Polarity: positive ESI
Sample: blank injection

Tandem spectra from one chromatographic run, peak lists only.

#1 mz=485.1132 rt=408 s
质荷比 & 相对强度 \\
485.1140 & 100 \\
459.0448 & 3 \\
443.2612 & 4 \\
363.0575 & 4 \\
338.0114 & 3 \\
298.0690 & 3 \\
281.0789 & 4 \\
176.9910 & 6 \\
165.9247 & 4 \\
82.9459 & 5 \\

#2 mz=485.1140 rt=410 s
质荷比 & 相对强度 \\
485.1139 & 100 \\
483.2135 & 4 \\
469.1529 & 4 \\
465.3776 & 7 \\
446.2319 & 5 \\
430.9643 & 4 \\
426.9232 & 4 \\
380.9321 & 4 \\
369.0347 & 4 \\
340.9666 & 5 \\
301.0694 & 4 \\
240.1215 & 4 \\
227.0175 & 4 \\
203.1656 & 5 \\
191.9760 & 5 \\
189.9587 & 3 \\
181.1563 & 6 \\
179.0629 & 6 \\
158.9978 & 6 \\

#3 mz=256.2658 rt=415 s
质荷比 & 相对强度 \\
250.8927 & 54 \\
235.0797 & 69 \\
232.9521 & 44 \\
221.1542 & 100 \\
192.1444 & 74 \\
186.1663 & 51 \\
169.0827 & 49 \\
113.0988 & 62 \\
95.0444 & 51 \\

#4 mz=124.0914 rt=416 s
质荷比 & 相对强度 \\
124.0875 & 100 \\
111.0825 & 8 \\

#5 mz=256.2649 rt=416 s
质荷比 & 相对强度 \\
256.2639 & 100 \\
239.1516 & 6 \\
237.2216 & 7 \\
212.0272 & 6 \\
180.9769 & 7 \\
152.1421 & 9 \\
137.1077 & 8 \\
86.0684 & 8 \\

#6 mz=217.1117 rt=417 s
质荷比 & 相对强度 \\
161.0899 & 93 \\
137.0915 & 100 \\

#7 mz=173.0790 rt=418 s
质荷比 & 相对强度 \\
173.0776 & 100 \\
151.9393 & 8 \\
134.0055 & 5 \\
131.9297 & 14 \\

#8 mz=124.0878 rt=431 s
质荷比 & 相对强度 \\
124.0849 & 100 \\
115.9630 & 5 \\
84.0307 & 9 \\
83.0624 & 24 \\

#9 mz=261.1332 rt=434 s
质荷比 & 相对强度 \\
261.1325 & 100 \\
215.0616 & 5 \\
125.0286 & 4 \\

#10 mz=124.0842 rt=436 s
质荷比 & 相对强度 \\
124.0879 & 100 \\
95.0330 & 4 \\
82.0676 & 6 \\

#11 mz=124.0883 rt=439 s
质荷比 & 相对强度 \\
124.0876 & 100 \\
102.9547 & 4 \\

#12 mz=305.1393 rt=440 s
质荷比 & 相对强度 \\
303.1626 & 79 \\
303.0724 & 75 \\
283.0591 & 83 \\
261.1064 & 96 \\
260.2169 & 67 \\
231.0156 & 87 \\
187.0538 & 75 \\
173.1035 & 100 \\

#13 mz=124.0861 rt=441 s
质荷比 & 相对强度 \\
124.0866 & 100 \\
115.9565 & 4 \\
84.9584 & 5 \\

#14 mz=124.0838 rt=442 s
质荷比 & 相对强度 \\
124.0865 & 100 \\
123.0862 & 4 \\

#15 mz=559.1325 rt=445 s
质荷比 & 相对强度 \\
559.1318 & 100 \\
557.2809 & 4 \\
521.9757 & 2 \\
519.3033 & 3 \\
518.9775 & 4 \\
505.1302 & 3 \\
478.0175 & 3 \\
447.1112 & 2 \\
434.0732 & 3 \\
391.1646 & 4 \\
375.1113 & 3 \\
372.0840 & 3 \\
357.0697 & 5 \\
355.0567 & 2 \\
354.9082 & 6 \\
327.1082 & 3 \\
300.0568 & 2 \\
297.0864 & 3 \\
286.0044 & 3 \\
285.0187 & 4 \\
284.0302 & 2 \\
217.0290 & 4 \\
215.1747 & 3 \\
173.9163 & 4 \\
164.9176 & 3 \\
137.0918 & 3 \\

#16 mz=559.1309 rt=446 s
质荷比 & 相对强度 \\
559.1308 & 100 \\
556.3730 & 2 \\
465.9021 & 2 \\
447.0355 & 2 \\
433.0792 & 2 \\
383.0201 & 3 \\
376.0972 & 2 \\
374.0854 & 5 \\
373.0884 & 3 \\
371.1319 & 2 \\
371.0704 & 2 \\
357.0793 & 2 \\
343.2101 & 3 \\
301.0609 & 2 \\
280.9106 & 2 \\
228.0490 & 7 \\
225.0612 & 4 \\
223.0672 & 4 \\
211.0969 & 2 \\
125.0201 & 3 \\

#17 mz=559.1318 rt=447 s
质荷比 & 相对强度 \\
559.1329 & 100 \\
556.8964 & 3 \\
540.3282 & 2 \\
536.9982 & 2 \\
502.0331 & 2 \\
501.0270 & 3 \\
498.1192 & 3 \\
385.1909 & 2 \\
373.7431 & 2 \\
373.1088 & 2 \\
372.0979 & 4 \\
355.0838 & 2 \\
301.2148 & 3 \\
301.0555 & 2 \\
300.0615 & 3 \\
297.0840 & 3 \\
289.0033 & 3 \\
267.0007 & 6 \\
259.8920 & 3 \\
227.0405 & 3 \\
223.0569 & 4 \\
138.0382 & 4 \\

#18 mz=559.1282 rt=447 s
质荷比 & 相对强度 \\
559.1336 & 100 \\
529.8584 & 4 \\
516.9967 & 3 \\
494.2060 & 5 \\
453.8938 & 4 \\
430.9760 & 4 \\
372.1011 & 3 \\
367.2128 & 4 \\
363.0528 & 3 \\
362.9282 & 3 \\
358.0748 & 3 \\
357.9936 & 3 \\
355.0752 & 3 \\
317.1782 & 4 \\
299.0883 & 3 \\
299.0582 & 3 \\
297.0873 & 4 \\
265.0010 & 4 \\
219.0981 & 4 \\
196.0084 & 3 \\
80.9493 & 2 \\

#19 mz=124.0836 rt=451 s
质荷比 & 相对强度 \\
124.0860 & 100 \\
113.9623 & 3 \\

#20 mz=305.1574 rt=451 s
质荷比 & 相对强度 \\
305.1561 & 100 \\
303.1469 & 15 \\
283.9747 & 11 \\
276.8789 & 6 \\
233.1648 & 8 \\
221.0946 & 7 \\
216.8399 & 6 \\
175.1245 & 6 \\

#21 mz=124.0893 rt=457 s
质荷比 & 相对强度 \\
124.0864 & 100 \\
123.0930 & 18 \\

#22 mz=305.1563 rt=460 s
质荷比 & 相对强度 \\
305.1558 & 100 \\
303.1732 & 10 \\
247.0520 & 6 \\
238.9542 & 6 \\
175.1278 & 6 \\
107.9681 & 9 \\

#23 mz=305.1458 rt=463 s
质荷比 & 相对强度 \\
269.8949 & 59 \\
268.1506 & 53 \\
247.1322 & 59 \\
119.9514 & 62 \\
99.0637 & 100 \\

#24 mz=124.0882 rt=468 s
质荷比 & 相对强度 \\
124.2663 & 6 \\
124.0867 & 100 \\
124.0367 & 5 \\
123.7414 & 5 \\
123.0922 & 20 \\

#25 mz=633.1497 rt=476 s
质荷比 & 相对强度 \\
633.1547 & 100 \\
625.1099 & 4 \\
624.5009 & 4 \\
622.5276 & 5 \\
598.9734 & 4 \\
597.3652 & 6 \\
587.0603 & 7 \\
581.8745 & 6 \\
541.0724 & 5 \\
501.0962 & 4 \\
500.9739 & 5 \\
373.1000 & 9 \\
372.8270 & 5 \\
371.1185 & 9 \\
284.0421 & 4 \\
280.1657 & 4 \\
225.0558 & 5 \\
224.8852 & 4 \\

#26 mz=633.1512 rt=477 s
质荷比 & 相对强度 \\
633.1511 & 100 \\
628.9004 & 2 \\
620.3989 & 2 \\
615.2920 & 2 \\
572.9894 & 2 \\
517.2783 & 2 \\
492.0662 & 2 \\
447.1111 & 3 \\
446.1271 & 2 \\
432.9903 & 2 \\
429.0906 & 2 \\
373.0896 & 5 \\
372.1023 & 2 \\
364.8864 & 2 \\
358.0655 & 4 \\
357.0562 & 3 \\
356.0663 & 2 \\
355.0770 & 2 \\
340.1638 & 2 \\
340.0551 & 2 \\
321.2054 & 2 \\
299.0860 & 2 \\
295.1560 & 2 \\
286.9993 & 3 \\
286.0120 & 2 \\
285.0091 & 4 \\
225.0392 & 3 \\
223.0662 & 4 \\

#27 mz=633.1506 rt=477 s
质荷比 & 相对强度 \\
633.1476 & 100 \\
631.4227 & 2 \\
621.8229 & 2 \\
513.2654 & 2 \\
490.9494 & 1 \\
448.1089 & 1 \\
447.1214 & 3 \\
380.9789 & 2 \\
374.1017 & 3 \\
373.1134 & 2 \\
372.1087 & 2 \\
371.1198 & 2 \\
371.0575 & 1 \\
361.1969 & 2 \\
357.0648 & 4 \\
356.0612 & 3 \\
355.0809 & 3 \\
342.9903 & 1 \\
316.1040 & 2 \\
300.0610 & 2 \\
287.0163 & 2 \\
286.0085 & 2 \\
284.8170 & 1 \\
227.0424 & 3 \\
225.0477 & 3 \\
168.0544 & 2 \\
152.9829 & 1 \\
138.1405 & 2 \\

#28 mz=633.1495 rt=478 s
质荷比 & 相对强度 \\
633.1468 & 100 \\
631.0569 & 2 \\
589.9769 & 3 \\
560.1237 & 3 \\
515.7687 & 2 \\
495.3162 & 3 \\
448.0999 & 2 \\
374.0717 & 2 \\
373.1048 & 4 \\
372.1022 & 4 \\
357.0726 & 6 \\
356.0739 & 3 \\
355.0591 & 3 \\
317.0889 & 3 \\
302.0439 & 3 \\
298.0859 & 2 \\
290.0103 & 2 \\
287.2089 & 2 \\
285.0099 & 2 \\
283.0405 & 2 \\
270.9664 & 2 \\
225.0456 & 3 \\
223.0652 & 4 \\
212.9982 & 2 \\
209.0815 & 2 \\
193.9913 & 2 \\
148.0507 & 2 \\
125.0205 & 2 \\

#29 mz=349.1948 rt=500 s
质荷比 & 相对强度 \\
332.9729 & 61 \\
229.0050 & 64 \\
190.9039 & 64 \\
151.0760 & 100 \\
141.0760 & 52 \\

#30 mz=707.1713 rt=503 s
质荷比 & 相对强度 \\
707.1676 & 100 \\
705.6190 & 6 \\
705.5098 & 5 \\
705.3150 & 5 \\
646.9129 & 5 \\
644.0266 & 9 \\
553.1234 & 5 \\
543.2399 & 6 \\
464.7261 & 6 \\
448.0982 & 7 \\
446.1172 & 5 \\
405.7482 & 6 \\
370.1602 & 6 \\
357.0586 & 11 \\
355.0613 & 5 \\
332.0626 & 5 \\
308.8722 & 8 \\
301.0623 & 5 \\
284.8293 & 7 \\
280.2988 & 6 \\
267.9773 & 8 \\
215.0689 & 7 \\
173.0777 & 10 \\
143.0735 & 6 \\
136.1019 & 6 \\

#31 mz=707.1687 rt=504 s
质荷比 & 相对强度 \\
707.1707 & 100 \\
705.5347 & 2 \\
679.8947 & 2 \\
644.0181 & 3 \\
606.6241 & 2 \\
538.3967 & 2 \\
505.1603 & 3 \\
460.4293 & 3 \\
431.0863 & 3 \\
430.0927 & 2 \\
412.9469 & 2 \\
378.1721 & 3 \\
372.1077 & 5 \\
371.1179 & 2 \\
359.0511 & 4 \\
356.0726 & 2 \\
355.0695 & 3 \\
299.0358 & 2 \\
284.9872 & 3 \\
268.0107 & 2 \\
261.1328 & 2 \\
248.9804 & 3 \\
232.0631 & 3 \\
231.0048 & 2 \\
217.1018 & 3 \\
190.9055 & 2 \\
172.9813 & 2 \\
117.0907 & 2 \\

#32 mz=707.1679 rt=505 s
质荷比 & 相对强度 \\
707.1700 & 100 \\
701.7558 & 2 \\
688.9072 & 2 \\
682.4157 & 2 \\
538.8199 & 2 \\
524.3859 & 2 \\
466.2136 & 2 \\
447.1226 & 3 \\
441.9543 & 2 \\
374.1200 & 3 \\
374.1056 & 2 \\
373.0798 & 2 \\
372.9936 & 2 \\
372.1049 & 5 \\
371.1067 & 2 \\
365.1714 & 2 \\
361.0420 & 2 \\
359.0450 & 2 \\
358.0735 & 2 \\
355.0713 & 5 \\
355.0044 & 2 \\
342.7682 & 2 \\
299.0643 & 2 \\
286.0222 & 2 \\
270.9759 & 2 \\
224.0663 & 4 \\
223.0661 & 3 \\
171.9862 & 2 \\

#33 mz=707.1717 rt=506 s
质荷比 & 相对强度 \\
707.1685 & 100 \\
663.5723 & 3 \\
663.4506 & 3 \\
644.0558 & 5 \\
563.4456 & 4 \\
537.9346 & 3 \\
464.9966 & 3 \\
455.0513 & 4 \\
453.0190 & 3 \\
447.1179 & 3 \\
446.1175 & 4 \\
439.0937 & 4 \\
429.0768 & 3 \\
378.3721 & 4 \\
374.1009 & 3 \\
373.1048 & 4 \\
371.1454 & 4 \\
339.1480 & 3 \\
328.8152 & 4 \\
313.2757 & 5 \\
302.0620 & 3 \\
284.0273 & 3 \\
278.8356 & 4 \\
253.9933 & 4 \\
190.8987 & 6 \\
169.0569 & 4 \\
159.0500 & 3 \\
131.0673 & 3 \\

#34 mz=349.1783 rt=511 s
质荷比 & 相对强度 \\
246.1562 & 64 \\
216.0970 & 61 \\
212.0365 & 71 \\
188.1073 & 79 \\
164.9067 & 100 \\
154.9666 & 89 \\

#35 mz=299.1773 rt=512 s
质荷比 & 相对强度 \\
251.9234 & 96 \\
239.1462 & 61 \\
231.9943 & 68 \\
181.9065 & 71 \\
131.0881 & 100 \\
90.9753 & 79 \\

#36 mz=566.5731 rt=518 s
质荷比 & 相对强度 \\
566.5659 & 43 \\
564.4391 & 10 \\
547.5566 & 11 \\
527.2136 & 10 \\
522.6517 & 9 \\
496.0323 & 10 \\
481.8054 & 10 \\
450.8929 & 13 \\
433.0930 & 9 \\
400.7305 & 9 \\
327.3366 & 40 \\
311.3183 & 24 \\
311.2731 & 12 \\
310.3129 & 99 \\
309.3226 & 9 \\
299.9714 & 11 \\
299.3328 & 12 \\
299.3063 & 14 \\
283.2833 & 34 \\
282.2844 & 100 \\
282.2006 & 10 \\
281.2983 & 12 \\
262.8321 & 8 \\
213.0514 & 8 \\
191.9018 & 13 \\
190.9004 & 18 \\
186.1162 & 13 \\
182.1597 & 9 \\

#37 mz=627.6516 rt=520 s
质荷比 & 相对强度 \\
625.2161 & 10 \\
625.0383 & 22 \\
624.0327 & 100 \\
623.0259 & 15 \\
563.0013 & 7 \\
559.0121 & 8 \\
480.9745 & 8 \\
479.9820 & 9 \\
478.9885 & 8 \\
433.9912 & 9 \\
393.7556 & 8 \\
354.9562 & 9 \\
333.9511 & 9 \\
332.9722 & 7 \\
314.9424 & 11 \\
288.9455 & 10 \\
287.9638 & 10 \\
285.9099 & 8 \\
282.8147 & 9 \\
264.9310 & 7 \\
261.1383 & 7 \\
243.9425 & 8 \\
208.9057 & 7 \\
192.9024 & 8 \\
190.9242 & 8 \\
190.8965 & 13 \\
182.9729 & 13 \\
162.9100 & 10 \\

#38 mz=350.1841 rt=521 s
质荷比 & 相对强度 \\
350.1887 & 100 \\
348.1911 & 29 \\
347.1797 & 33 \\
347.0338 & 27 \\
324.2591 & 20 \\
282.9781 & 26 \\
256.8037 & 22 \\
169.0872 & 41 \\

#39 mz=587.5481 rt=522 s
质荷比 & 相对强度 \\
587.5523 & 100 \\
586.0395 & 18 \\
585.3972 & 9 \\
582.6876 & 8 \\
578.9595 & 4 \\
559.0198 & 5 \\
558.0065 & 10 \\
554.7303 & 6 \\
544.9425 & 5 \\
530.8278 & 9 \\
527.1383 & 5 \\
502.2336 & 5 \\
431.3863 & 5 \\
422.8961 & 5 \\
419.7745 & 5 \\
417.2771 & 7 \\
353.8066 & 5 \\
318.2049 & 4 \\
299.1524 & 6 \\
290.9220 & 5 \\
252.0488 & 5 \\
249.0536 & 6 \\
248.8554 & 6 \\
190.8999 & 5 \\
107.9642 & 7 \\
80.9479 & 6 \\

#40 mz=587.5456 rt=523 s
质荷比 & 相对强度 \\
587.5520 & 100 \\
585.4769 & 7 \\
585.3597 & 5 \\
559.0192 & 6 \\
558.0256 & 17 \\
544.5446 & 7 \\
513.2029 & 7 \\
448.9137 & 6 \\
425.8657 & 5 \\
422.7348 & 8 \\
419.3802 & 6 \\
418.9895 & 6 \\
411.9636 & 5 \\
352.9060 & 6 \\
325.8132 & 5 \\
285.8259 & 5 \\
284.8142 & 9 \\
212.9267 & 5 \\
207.8724 & 7 \\
184.8877 & 5 \\
115.0755 & 9 \\

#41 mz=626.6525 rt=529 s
质荷比 & 相对强度 \\
625.0446 & 7 \\
624.0362 & 38 \\
623.0298 & 100 \\
622.0366 & 4 \\
559.0151 & 4 \\
541.0078 & 11 \\
540.0045 & 4 \\
478.9895 & 6 \\
477.0046 & 4 \\
475.9787 & 4 \\
457.9894 & 5 \\
456.9875 & 5 \\
413.9791 & 4 \\
351.9601 & 5 \\
349.9594 & 6 \\
312.9460 & 4 \\
289.9472 & 4 \\
269.9338 & 6 \\
268.9483 & 5 \\
267.9385 & 4 \\
250.9146 & 4 \\
247.9341 & 5 \\
246.9234 & 7 \\
245.9391 & 7 \\
227.9897 & 4 \\
226.9056 & 5 \\
206.9689 & 5 \\
190.9019 & 9 \\

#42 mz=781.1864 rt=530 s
质荷比 & 相对强度 \\
781.1877 & 100 \\
614.0406 & 5 \\
505.1340 & 5 \\
498.0235 & 5 \\
459.0768 & 5 \\
443.1808 & 4 \\
442.7206 & 4 \\
441.2888 & 5 \\
433.7966 & 5 \\
433.0813 & 5 \\
372.0941 & 4 \\
356.0645 & 4 \\
355.0736 & 6 \\
299.0608 & 4 \\
299.0315 & 4 \\
287.0019 & 10 \\
285.0144 & 7 \\
284.0276 & 4 \\
283.0326 & 4 \\
277.0988 & 4 \\
268.9753 & 4 \\
240.8807 & 4 \\
231.1314 & 6 \\
227.0415 & 4 \\
225.0363 & 5 \\
215.0355 & 4 \\
208.9399 & 5 \\
167.0578 & 7 \\

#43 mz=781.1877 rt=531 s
质荷比 & 相对强度 \\
781.1893 & 100 \\
778.2385 & 5 \\
773.7837 & 4 \\
618.9976 & 4 \\
610.4864 & 3 \\
603.4629 & 3 \\
508.0935 & 5 \\
483.7358 & 3 \\
470.1509 & 3 \\
466.9897 & 3 \\
455.0453 & 5 \\
449.1027 & 3 \\
444.7238 & 4 \\
430.0932 & 5 \\
400.0582 & 3 \\
389.1194 & 6 \\
373.0933 & 3 \\
358.0608 & 3 \\
302.9926 & 3 \\
296.0855 & 4 \\
285.0070 & 5 \\
281.1371 & 3 \\
281.0521 & 3 \\
247.1040 & 4 \\
225.0540 & 3 \\
224.0696 & 4 \\
190.8994 & 4 \\
167.0539 & 3 \\

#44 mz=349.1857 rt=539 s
质荷比 & 相对强度 \\
349.1835 & 100 \\
347.1682 & 9 \\
275.1929 & 5 \\
236.1304 & 4 \\
231.8933 & 5 \\
180.8825 & 7 \\
174.0801 & 5 \\
151.0891 & 4 \\

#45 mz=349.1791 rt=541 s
质荷比 & 相对强度 \\
349.1826 & 100 \\
347.1688 & 12 \\
347.1225 & 6 \\
323.9197 & 6 \\
282.8077 & 6 \\
254.8993 & 10 \\

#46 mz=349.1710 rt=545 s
质荷比 & 相对强度 \\
347.1797 & 100 \\
254.0842 & 34 \\
207.0304 & 38 \\
189.1636 & 44 \\

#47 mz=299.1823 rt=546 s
质荷比 & 相对强度 \\
299.1830 & 100 \\
283.1754 & 10 \\
253.9030 & 5 \\
224.1641 & 8 \\
185.8901 & 6 \\
132.9887 & 6 \\

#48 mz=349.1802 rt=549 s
质荷比 & 相对强度 \\
349.1833 & 100 \\
347.1963 & 19 \\
347.1461 & 6 \\
347.0585 & 6 \\
294.1343 & 6 \\
209.0011 & 5 \\

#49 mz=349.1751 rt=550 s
质荷比 & 相对强度 \\
347.1726 & 67 \\
347.0573 & 100 \\
268.1534 & 49 \\
188.9861 & 79 \\
184.8932 & 88 \\
183.0845 & 49 \\

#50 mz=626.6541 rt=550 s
质荷比 & 相对强度 \\
625.0334 & 11 \\
624.0348 & 40 \\
623.0303 & 100 \\
622.0402 & 4 \\
559.0176 & 7 \\
542.0015 & 4 \\
541.0111 & 15 \\
478.9899 & 5 \\
477.9854 & 7 \\
414.9790 & 5 \\
394.9700 & 6 \\
393.9611 & 4 \\
352.9497 & 6 \\
351.9585 & 3 \\
329.9604 & 6 \\
309.9544 & 3 \\
288.9477 & 3 \\
287.9463 & 8 \\
274.9344 & 5 \\
266.9182 & 3 \\
248.9253 & 4 \\
247.9387 & 7 \\
246.9295 & 7 \\
245.9352 & 6 \\
243.9372 & 6 \\
230.9227 & 5 \\
208.9196 & 3 \\
190.9031 & 24 \\

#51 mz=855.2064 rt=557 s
质荷比 & 相对强度 \\
855.2018 & 100 \\
817.2116 & 6 \\
720.5266 & 7 \\
685.4360 & 7 \\
648.6308 & 6 \\
623.7793 & 7 \\
596.9749 & 6 \\
532.2511 & 8 \\
506.1215 & 7 \\
470.8788 & 6 \\
446.1152 & 11 \\
445.1076 & 7 \\
416.0445 & 6 \\
374.0813 & 10 \\
373.1057 & 10 \\
360.8127 & 9 \\
356.0691 & 11 \\
353.1937 & 10 \\
350.7972 & 11 \\
299.0741 & 12 \\
287.0119 & 7 \\
281.0578 & 8 \\
240.1016 & 8 \\
217.1005 & 7 \\
209.0080 & 7 \\
193.0826 & 7 \\
190.9028 & 13 \\
163.0954 & 6 \\
